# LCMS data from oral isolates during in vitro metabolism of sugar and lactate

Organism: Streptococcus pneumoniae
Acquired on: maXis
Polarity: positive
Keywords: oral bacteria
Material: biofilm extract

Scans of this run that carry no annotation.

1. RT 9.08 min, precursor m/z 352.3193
107.9658  11; 111.1319  13; 184.0734  13; 186.9684  12; 202.9517  9; 216.0364  8; 249.9272  7; 263.1256  10; 268.9001  7; 271.1501  18; 276.1078  10; 300.9143  8; 311.0093  9; 313.1772  14; 314.2114  15; 315.2671  11; 319.9879  13; 327.0684  8; 328.9932  14; 330.7789  10; 331.1848  8; 333.1685  10; 335.3006  8; 337.3006  8; 339.9924  11; 350.1923  14; 350.2966  12; 352.3184  100

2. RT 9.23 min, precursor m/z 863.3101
226.9471  7; 239.1566  6; 239.1904  6; 242.2829  88; 243.1278  9; 243.2867  12; 249.1758  6; 255.1600  7; 257.8675  6; 270.9731  8; 373.3327  6; 475.9287  6; 477.9834  6; 540.0222  10; 590.0311  6; 621.7874  8; 622.0250  100; 623.0342  19; 623.0891  6; 626.0128  7; 626.3066  6; 626.7300  6; 706.3925  7; 708.7854  5; 764.7838  6; 788.1188  7; 796.9992  6; 810.6085  6

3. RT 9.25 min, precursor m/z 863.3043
239.1609  12; 242.2845  62; 243.2914  21; 291.9338  9; 329.0221  12; 360.8302  10; 464.8272  10; 496.3980  9; 520.3265  9; 550.7899  10; 558.0250  9; 605.7781  11; 622.0263  100; 623.0311  44; 624.0224  9; 640.9947  9; 644.0139  10; 682.8267  9; 731.4446  10; 758.8072  10; 761.6057  14; 761.8144  11; 766.1392  11; 772.7737  8; 776.8287  12; 776.9119  8; 844.0137  12; 859.5975  10

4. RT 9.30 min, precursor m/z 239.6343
52.8942  47; 53.9649  52; 105.0330  76; 107.0825  68; 108.0920  71; 112.9203  85; 118.9183  100; 136.9340  43; 136.9550  56; 138.9465  45; 145.0841  35; 145.1033  73; 158.1557  47; 158.9718  64; 169.0820  89; 176.0225  49; 177.1147  99; 181.1539  67; 185.0900  37; 199.9996  49; 219.0362  47; 223.2089  57; 223.8725  52; 224.1495  51; 237.0407  41

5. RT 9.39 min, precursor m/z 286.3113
95.0862  36; 100.9753  24; 121.0996  17; 134.9431  25; 149.0882  25; 159.1123  22; 170.9425  28; 171.1143  27; 185.0981  24; 187.1262  38; 208.1789  25; 229.0325  34; 232.9707  39; 233.2442  23; 259.8815  30; 267.1991  27; 269.0762  27; 270.2233  24; 274.1667  27; 286.3102  100

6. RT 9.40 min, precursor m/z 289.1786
105.0696  10; 128.0605  12; 142.0769  9; 155.0789  10; 156.9557  9; 159.1098  10; 160.8795  9; 171.1168  10; 173.9164  7; 175.1416  9; 179.1439  8; 181.1606  11; 185.0980  8; 191.1440  8; 192.9394  11; 197.0105  10; 205.1034  8; 211.0284  9; 213.9381  7; 219.8999  12; 252.1721  11; 268.1140  9; 269.1969  9; 270.1905  10; 270.2232  8; 287.1453  11; 287.3089  16; 289.1752  100

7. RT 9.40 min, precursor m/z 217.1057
60.0376  8; 97.9662  8; 114.9169  6; 129.1257  4; 142.0746  8; 147.0009  5; 166.9434  5; 169.0224  6; 182.9140  4; 217.1043  100

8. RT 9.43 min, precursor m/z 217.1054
97.9899  5; 98.9932  6; 134.9431  5; 153.0213  5; 170.0459  3; 173.8928  3; 174.1159  6; 176.9583  5; 177.0007  4; 183.0863  6; 185.9438  2; 191.0615  4; 214.1361  4; 217.1037  100

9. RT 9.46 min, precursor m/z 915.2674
135.0009  4; 186.1256  6; 290.2155  3; 291.3067  3; 294.0901  4; 294.2408  100; 294.6945  3; 295.2428  26; 295.3200  3; 295.8024  3; 298.8325  4; 380.1386  3; 584.0898  3; 622.0449  3; 635.9203  5; 643.1223  3; 644.0091  27; 645.0073  5; 646.0276  4; 668.8160  3; 678.2057  3; 698.0750  3; 736.7122  3; 771.7611  4; 819.6820  3; 843.8050  4; 846.9528  3; 888.9420  3

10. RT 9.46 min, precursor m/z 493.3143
145.0193  8; 155.0714  11; 199.0915  7; 204.0903  9; 213.0832  9; 217.0935  8; 236.9241  9; 253.1940  7; 294.2402  7; 320.2013  7; 323.0602  7; 330.6990  12; 335.1983  11; 371.2319  7; 395.1650  10; 395.9804  9; 397.2050  11; 401.4923  11; 412.2748  9; 412.8893  9; 418.8878  7; 421.1679  7; 421.8870  7; 442.7660  10; 443.2100  7; 463.0480  7; 491.3204  8; 493.3126  100

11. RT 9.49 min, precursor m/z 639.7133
127.1523  49; 131.0051  52; 221.1383  60; 232.1331  51; 290.1004  69; 337.2566  54; 341.1970  50; 341.2337  50; 341.8259  60; 342.2050  46; 367.1938  58; 380.2086  55; 415.2625  45; 431.0190  50; 444.1617  58; 512.7006  71; 532.2332  52; 542.5350  60; 542.9477  64; 549.1515  46; 553.7736  46; 589.4941  50; 595.1709  56; 595.2291  46; 615.3375  60; 622.6954  47; 622.8295  47; 639.7051  100

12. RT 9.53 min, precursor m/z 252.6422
118.9214  48; 128.0132  11; 136.9314  100; 154.9429  15; 155.9426  12; 158.9341  13; 172.9545  22; 174.9441  14; 180.0400  9; 187.0067  10; 189.0887  8; 189.9792  15; 190.9597  14; 192.9588  10; 193.9969  11; 212.9496  8; 213.9673  7; 235.9112  12

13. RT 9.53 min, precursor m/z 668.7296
133.0812  16; 146.0998  16; 276.1507  15; 287.1689  16; 296.1996  16; 311.1986  17; 326.2194  16; 365.1344  100; 366.1422  31; 412.2385  19; 435.0569  17; 468.7268  15; 473.7339  17; 479.1422  15; 479.2424  18; 495.2677  15; 495.2987  15; 496.0121  15; 496.7969  18; 505.3189  16; 578.2031  15; 615.3671  19; 622.0466  15; 639.7051  35; 640.0323  19; 661.4047  17; 661.7271  18; 668.7259  78

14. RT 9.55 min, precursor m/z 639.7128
120.0484  12; 146.0999  14; 189.1326  13; 210.1102  12; 221.1472  13; 232.1301  12; 260.8674  12; 287.1724  13; 309.6909  12; 310.0518  14; 315.1680  12; 333.2239  16; 341.9547  15; 355.7354  15; 365.1335  44; 366.1407  20; 405.8950  13; 438.2300  12; 480.2408  12; 495.2526  16; 502.8437  12; 511.2417  13; 560.8069  12; 594.2350  12; 594.7487  15; 630.0124  12; 637.7126  37; 639.7072  100

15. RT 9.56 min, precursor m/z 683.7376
133.0848  12; 188.1076  14; 223.1465  12; 243.9414  14; 316.8627  16; 331.1915  16; 333.1139  13; 339.2085  15; 341.2130  13; 342.2143  12; 343.2226  24; 345.2527  13; 346.6668  14; 363.1740  13; 365.1364  100; 366.1437  61; 388.8096  13; 453.1914  12; 532.2609  14; 542.3359  17; 584.3210  12; 590.9448  14; 611.1584  13; 634.2756  13; 639.7053  11; 644.0143  15; 654.0500  12; 682.0831  25

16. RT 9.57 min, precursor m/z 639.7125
147.0829  6; 168.1077  7; 175.0547  6; 188.0993  7; 221.1380  6; 225.1308  6; 232.1300  6; 243.1462  7; 247.2045  8; 333.2264  7; 365.1390  15; 397.2329  7; 409.8821  7; 438.4382  6; 485.0282  5; 575.0204  5; 596.0125  7; 598.0194  6; 602.0279  6; 610.3494  6; 614.6465  6; 632.3872  7; 637.0953  7; 637.3602  11; 637.6815  7; 637.7098  14; 638.0428  6; 639.7074  100

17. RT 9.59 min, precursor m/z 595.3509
102.0661  7; 122.0673  5; 133.0877  9; 144.0742  5; 177.1127  18; 199.1269  5; 214.1129  5; 232.1270  6; 272.8205  5; 276.1528  8; 287.1622  5; 292.1479  5; 298.1655  5; 311.2025  5; 313.2101  5; 314.1724  6; 359.8629  5; 365.1291  11; 372.2220  6; 478.2452  6; 512.5879  5; 561.2592  6; 566.6623  5; 586.3286  6; 588.3751  5; 593.3354  17; 593.6698  9; 595.3459  100

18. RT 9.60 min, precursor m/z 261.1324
101.9495  5; 140.9193  6; 151.8958  5; 156.1414  5; 157.1078  4; 161.0916  3; 169.0612  4; 172.9755  5; 176.1571  4; 188.0939  4; 205.1263  3; 207.1149  6; 215.0720  4; 218.9330  4; 220.9400  3; 227.0399  4; 227.9074  4; 230.9460  4; 241.9467  3; 259.2810  23; 261.1302  100

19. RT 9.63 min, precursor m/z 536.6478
111.0710  14; 119.0475  16; 133.0845  43; 146.0445  17; 146.0902  13; 177.1111  30; 188.1048  14; 193.1164  15; 195.1184  17; 225.1278  16; 254.1576  13; 300.1896  14; 311.2022  15; 316.8555  16; 324.1845  14; 327.9074  13; 371.1567  13; 408.2088  15; 439.1095  13; 441.2180  13; 442.2554  14; 446.1983  13; 462.5643  14; 469.3001  14; 518.5529  15; 518.8112  21; 534.9787  30; 536.6447  100

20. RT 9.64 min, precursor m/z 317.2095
105.0309  7; 107.9781  6; 139.1366  8; 158.9241  6; 168.1051  6; 179.0027  6; 186.9275  7; 188.1430  6; 196.1139  15; 197.0887  8; 197.1111  9; 197.1307  8; 198.1071  5; 210.8723  8; 211.0573  8; 213.9876  13; 232.1573  8; 233.1135  9; 261.1792  12; 270.8812  5; 272.2455  8; 276.9582  9; 291.0638  8; 295.1593  8; 301.2056  8; 302.2343  6; 314.9877  5; 317.2079  100

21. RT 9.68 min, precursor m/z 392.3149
182.9787  14; 209.0124  12; 216.9205  10; 216.9733  12; 228.9812  14; 265.2702  10; 267.1600  10; 270.9752  15; 273.9590  10; 288.0329  14; 298.9977  11; 304.2583  12; 317.1956  13; 325.2173  10; 330.9162  14; 330.9995  16; 333.1828  12; 338.9911  12; 348.1022  16; 349.0051  11; 349.1873  15; 351.1957  11; 355.9547  11; 369.0037  11; 371.2627  13; 376.1448  11; 380.7753  12; 392.3102  100

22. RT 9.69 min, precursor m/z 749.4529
129.0536  10; 143.0941  10; 144.0790  12; 146.0975  11; 155.0963  19; 158.9542  10; 177.1120  20; 211.1297  10; 221.1404  12; 226.2460  10; 265.1665  10; 279.1619  11; 322.1238  9; 356.0600  11; 365.1536  9; 394.8369  10; 406.3392  11; 411.2735  11; 451.4391  12; 568.3207  10; 573.3324  11; 594.9380  10; 617.3585  9; 627.7864  11; 745.5220  9; 746.9351  9; 746.9827  10; 749.4457  100

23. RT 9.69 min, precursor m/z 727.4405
131.0735  10; 133.0835  15; 134.0868  8; 134.9986  8; 155.0988  8; 192.1083  7; 221.1327  7; 243.1432  10; 260.0708  8; 335.2567  8; 365.1280  16; 388.1974  17; 388.2771  16; 389.2885  7; 468.3393  7; 529.6973  9; 556.3478  9; 557.9827  8; 568.7573  7; 646.1291  8; 652.9918  9; 657.1278  8; 659.0424  7; 661.0006  8; 683.4115  9; 700.8755  8; 725.4592  15; 727.4324  100

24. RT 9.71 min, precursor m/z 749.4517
121.0624  15; 130.0956  11; 131.0717  15; 193.0639  11; 199.1197  13; 243.1494  13; 247.2036  13; 331.2133  13; 365.1384  14; 394.3328  17; 405.8750  11; 474.2931  14; 490.2229  15; 551.6449  15; 655.1041  13; 670.7993  12; 674.7949  11; 683.7786  15; 686.9047  13; 703.2750  15; 713.9073  12; 721.1147  17; 731.8268  11; 738.9290  11; 744.1805  11; 746.9356  13; 747.7517  12; 749.4520  100

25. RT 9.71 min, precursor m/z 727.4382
133.0841  13; 159.1048  11; 159.1427  11; 184.0760  10; 221.1423  20; 247.2036  11; 265.0564  14; 309.1843  11; 319.2620  12; 365.1579  21; 381.1251  11; 388.1974  16; 397.2449  16; 407.2835  12; 419.2588  11; 450.2770  11; 526.1809  13; 542.4883  10; 553.1370  11; 564.7066  11; 604.1627  13; 608.7648  12; 683.4075  15; 690.3568  11; 716.4317  27; 725.8629  10; 725.9332  11; 727.4327  100

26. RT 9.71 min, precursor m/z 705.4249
133.0862  5; 149.0956  4; 163.0705  4; 168.0200  5; 178.1199  5; 184.0742  5; 221.1411  4; 226.9549  5; 247.2067  5; 287.1758  5; 331.2242  4; 355.2155  5; 365.1364  100; 366.1379  44; 367.1415  7; 373.1826  4; 383.2610  5; 471.8690  5; 563.5651  5; 639.3983  5; 644.0042  7; 667.3040  6; 671.6346  5; 683.7318  5; 702.9191  4; 702.9500  4; 703.5675  7; 705.4197  36

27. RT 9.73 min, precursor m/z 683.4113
172.1102  5; 177.1199  8; 209.1189  7; 243.1432  5; 287.1656  6; 292.2433  7; 298.1725  6; 341.2067  27; 365.1335  39; 366.1350  12; 367.1337  6; 392.3021  6; 395.2126  6; 405.1215  5; 478.9986  6; 509.5466  5; 617.3980  6; 638.1508  5; 644.0084  11; 646.8071  9; 651.6498  6; 652.0411  5; 654.6965  6; 659.8600  6; 661.4150  5; 680.9122  6; 681.4349  6; 683.4065  100

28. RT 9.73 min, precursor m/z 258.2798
127.1456  15; 140.9146  9; 146.9382  7; 173.1352  11; 179.0054  14; 190.9405  14; 199.1084  9; 220.1185  17; 220.1982  11; 234.9311  5; 239.0026  11; 240.2750  10; 256.2528  8; 256.2963  33; 258.2780  100

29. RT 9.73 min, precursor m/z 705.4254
184.0677  24; 281.2940  18; 309.6874  22; 317.2737  14; 341.2074  35; 353.1967  18; 365.1358  26; 366.1361  27; 388.2841  24; 403.0067  20; 406.8949  22; 408.2158  16; 408.8900  15; 438.1842  13; 529.3721  13; 557.1273  17; 564.5295  16; 596.3173  15; 622.0253  20; 644.0110  42; 645.2188  13; 646.0049  16; 655.5523  17; 661.3792  27; 702.9526  14; 703.4296  16; 703.5807  17; 705.4233  100

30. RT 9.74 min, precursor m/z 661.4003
117.0947  9; 162.9281  8; 173.1143  9; 195.0628  8; 243.0904  8; 265.1406  11; 341.2086  24; 344.2181  8; 358.0332  8; 361.9575  8; 362.9126  48; 363.9135  20; 364.2747  8; 364.9146  15; 365.1343  38; 366.1499  13; 376.3109  8; 380.9227  13; 382.9239  18; 542.8318  8; 598.3307  8; 598.8569  8; 616.1574  8; 622.0303  8; 639.3730  9; 658.9930  10; 659.4322  8; 661.3932  100

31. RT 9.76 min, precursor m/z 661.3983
102.0661  7; 165.0920  6; 172.1115  6; 225.0830  6; 275.1793  7; 331.1987  7; 341.2060  18; 343.2219  9; 357.0357  10; 359.0342  6; 359.3346  7; 362.2718  6; 362.9125  100; 363.9189  19; 364.9108  15; 365.1388  16; 380.9286  10; 381.9237  10; 382.9246  7; 438.8384  6; 460.2601  7; 504.9478  8; 592.9445  6; 595.3555  9; 614.6466  6; 617.1705  6; 618.8873  6; 661.3976  64

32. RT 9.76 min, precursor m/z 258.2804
85.0146  8; 139.0967  10; 156.8884  9; 159.1397  16; 178.8883  8; 193.0003  10; 217.0848  7; 220.9312  10; 223.1494  10; 227.0969  15; 227.9735  12; 229.1319  9; 232.9282  10; 233.0527  7; 256.2624  7; 256.2975  54; 258.2765  100

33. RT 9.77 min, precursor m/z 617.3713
155.1037  22; 172.1134  30; 196.1093  19; 267.9381  20; 277.9196  18; 282.8851  17; 303.0273  17; 311.2022  17; 315.1026  43; 321.2399  18; 325.1814  21; 418.9613  20; 423.9171  20; 428.8485  20; 435.2230  23; 515.7514  20; 540.0084  40; 551.6541  21; 557.1625  23; 558.0165  18; 564.9997  19; 569.0041  20; 573.3514  19; 592.7700  18; 595.6826  23; 614.6614  18; 615.8363  20; 617.3676  100

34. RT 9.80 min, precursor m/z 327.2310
116.9527  6; 131.0849  6; 136.1178  5; 145.1009  6; 153.0164  6; 156.9857  5; 175.1124  4; 181.1072  5; 196.1122  5; 198.9737  5; 199.1421  5; 201.1807  5; 203.1076  5; 262.9352  4; 264.9009  4; 267.1829  6; 267.2740  6; 268.1760  4; 270.8781  3; 284.1116  7; 285.1424  3; 285.2768  3; 286.3141  7; 308.1833  5; 324.9842  4; 325.2149  12; 325.2748  5; 327.2292  100

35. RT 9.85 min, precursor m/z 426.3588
126.0416  10; 128.9527  10; 135.0009  10; 163.1161  9; 180.9786  8; 206.9746  11; 212.8450  8; 241.1364  8; 253.8404  8; 295.1183  11; 327.8389  13; 330.9307  8; 331.2095  10; 337.1542  8; 337.3297  11; 343.2188  8; 344.2217  9; 355.2133  11; 358.8932  8; 361.3897  11; 370.2740  12; 376.0406  10; 383.1908  8; 384.8873  9; 401.1575  11; 411.5034  10; 424.0072  8; 426.3559  100

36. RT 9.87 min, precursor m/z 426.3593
85.0292  5; 107.0866  5; 132.0870  6; 135.1142  7; 136.9249  6; 144.1041  6; 157.1078  6; 175.0968  5; 211.0776  5; 228.9090  5; 237.0283  6; 255.9789  5; 258.9711  5; 282.2895  5; 309.2917  5; 310.2760  6; 327.2230  5; 337.2050  6; 338.2148  6; 365.1411  5; 366.1573  5; 367.2690  11; 401.1456  5; 406.1797  6; 419.7519  5; 423.3518  5; 424.7780  6; 426.3561  100

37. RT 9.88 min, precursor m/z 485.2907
123.1118  12; 160.9931  15; 177.1278  14; 219.0656  13; 232.7885  17; 237.1080  15; 316.9051  15; 319.1943  17; 332.2027  17; 341.3017  34; 342.3068  45; 347.1671  16; 350.9117  14; 365.1411  12; 375.8824  16; 383.1487  12; 388.1819  17; 401.1604  24; 410.8900  13; 419.1772  12; 419.2139  15; 424.9298  18; 431.2587  12; 436.5110  14; 445.2193  13; 448.0373  14; 482.8567  15; 485.2959  100

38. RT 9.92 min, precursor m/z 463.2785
107.9678  9; 162.0250  12; 173.0749  10; 175.1521  9; 186.9438  12; 209.0354  14; 242.1046  19; 250.9001  9; 255.0022  13; 308.2146  11; 311.7535  13; 338.2001  10; 341.1968  12; 344.1478  11; 347.2041  10; 361.2534  13; 366.9001  11; 374.9183  13; 375.9441  11; 377.2108  9; 383.1440  11; 403.3368  9; 415.2016  9; 419.2260  11; 425.2825  10; 443.1220  12; 461.0972  11; 463.2782  100

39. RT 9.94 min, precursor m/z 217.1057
97.9859  9; 110.9494  8; 112.9900  9; 115.9968  10; 118.9215  8; 124.9870  6; 136.9247  8; 156.8859  6; 164.0197  10; 186.1338  10; 203.0536  4; 211.0631  7; 217.1053  100

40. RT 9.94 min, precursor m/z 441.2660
145.0984  9; 146.0709  8; 156.0768  10; 165.0076  9; 171.0622  7; 199.0915  9; 209.1218  9; 215.1158  7; 219.1245  7; 243.1493  9; 264.9008  8; 287.1419  7; 301.1628  10; 307.8793  10; 313.2030  7; 335.0635  11; 342.3080  7; 354.2333  7; 357.9626  10; 372.2027  9; 372.9403  8; 383.2648  10; 400.7112  9; 407.2954  8; 422.1898  8; 435.2104  9; 438.7466  21; 441.2624  100

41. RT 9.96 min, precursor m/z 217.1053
143.1036  10; 177.0033  8; 189.1024  11; 217.1044  100

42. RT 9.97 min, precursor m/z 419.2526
135.0055  9; 152.9573  8; 165.0868  8; 172.1180  13; 184.0733  11; 185.9384  9; 189.0230  14; 234.0746  10; 249.7257  8; 251.0735  8; 274.9052  9; 281.0069  11; 287.1453  9; 304.9182  12; 332.0902  7; 336.2157  8; 337.9732  8; 340.9543  8; 347.8905  11; 353.9824  11; 357.9588  10; 359.2251  16; 367.1709  10; 376.8283  8; 386.9633  10; 398.2291  8; 417.2065  10; 419.2523  100

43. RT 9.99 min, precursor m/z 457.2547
95.0385  9; 108.0388  8; 122.0563  15; 125.0671  7; 137.0766  9; 139.1389  8; 150.0893  15; 152.0624  7; 157.1203  8; 164.1039  12; 178.1153  20; 192.1389  9; 208.0497  7; 221.1728  17; 222.1797  8; 225.0173  7; 236.1624  13; 251.0767  8; 285.1374  48; 287.1385  13; 303.8662  8; 317.8091  9; 324.9015  10; 328.8703  7; 339.3394  9; 426.9958  9; 434.8576  7; 457.2541  100

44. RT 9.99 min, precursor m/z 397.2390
131.0028  9; 147.1191  11; 163.0170  8; 168.9758  6; 172.1124  8; 194.9294  10; 200.9520  8; 218.0446  10; 223.9855  7; 228.9150  11; 262.9254  9; 263.1352  7; 266.9642  9; 271.1466  11; 315.1644  7; 323.2105  11; 327.2050  7; 333.9497  10; 339.9886  7; 351.9783  10; 353.1928  9; 358.6671  10; 368.0256  8; 374.1019  8; 377.0099  22; 395.2407  12; 395.2816  9; 397.2344  100

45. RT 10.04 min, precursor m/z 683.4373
141.0611  1; 144.0336  1; 163.0424  2; 169.0871  1; 184.1030  1; 199.0948  1; 200.1065  1; 243.1183  2; 259.1216  1; 327.2274  1; 328.2318  1; 343.2108  1; 369.2828  1; 378.1701  1; 398.0464  1; 400.8825  1; 480.8646  1; 498.1508  1; 499.0707  1; 525.0857  1; 594.8456  1; 597.3119  2; 598.3091  1; 598.3434  1; 622.0401  1; 646.8779  1; 678.6568  1; 683.4327  100

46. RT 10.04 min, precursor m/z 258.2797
127.8849  24; 159.1374  18; 169.0871  24; 170.9425  30; 179.9653  19; 185.9899  25; 193.0003  26; 197.1111  17; 205.0322  26; 209.9371  31; 214.9290  23; 219.1186  18; 233.0679  20; 237.0773  21; 241.2817  18; 246.9501  22; 254.9610  26; 256.2401  20; 256.2663  25; 256.3069  38; 258.2783  100

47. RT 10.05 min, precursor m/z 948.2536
214.9670  5; 231.0730  4; 269.9583  4; 307.1997  3; 308.1972  5; 322.1773  4; 325.2098  14; 326.2144  6; 327.2286  100; 328.2317  31; 330.2362  5; 331.2349  4; 345.2268  4; 350.8517  4; 368.2624  4; 371.4084  3; 419.0916  4; 421.9525  3; 621.9557  3; 641.3220  4; 642.8550  4; 644.0026  13; 645.0215  3; 813.7501  4; 847.2195  4; 859.2121  3; 861.6932  3; 901.1718  3

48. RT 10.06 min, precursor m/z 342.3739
137.0085  7; 158.9316  5; 163.0726  7; 169.9058  7; 172.1728  6; 174.1816  9; 181.0589  10; 202.2207  10; 213.1646  8; 230.2469  8; 264.2655  8; 266.1299  7; 279.1285  9; 281.9385  6; 300.2000  4; 300.9556  7; 303.1554  6; 320.1942  5; 321.1280  4; 324.3679  6; 339.3540  5; 342.3710  100

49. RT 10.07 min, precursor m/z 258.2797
107.9657  12; 115.0065  17; 122.0695  14; 125.0248  18; 140.9193  14; 147.1240  14; 170.1082  11; 193.9332  12; 201.9406  12; 204.0844  18; 219.8941  15; 227.1719  16; 232.9221  14; 239.2364  11; 256.2638  13; 258.2790  100

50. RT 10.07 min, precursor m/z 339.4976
109.1019  90; 179.9519  54; 207.0319  57; 208.9664  56; 228.9413  26; 229.1108  54; 236.9088  81; 244.9651  44; 275.0967  60; 283.2098  71; 287.2026  82; 297.1355  81; 298.3442  59; 298.9323  50; 305.2659  49; 315.0867  72; 321.0638  57; 321.2013  75; 322.2130  78; 337.0993  62; 337.1705  66; 337.2698  96; 337.3077  100

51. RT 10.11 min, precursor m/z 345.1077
147.8926  9; 156.1386  21; 157.1431  8; 161.1345  10; 163.0831  16; 220.9370  8; 242.8732  7; 251.1176  11; 255.0530  9; 281.9050  8; 291.1724  12; 299.9689  11; 312.7242  9; 322.0951  11; 335.2639  6; 339.7720  9; 342.2048  8; 343.2160  18; 343.3784  10; 345.1053  100
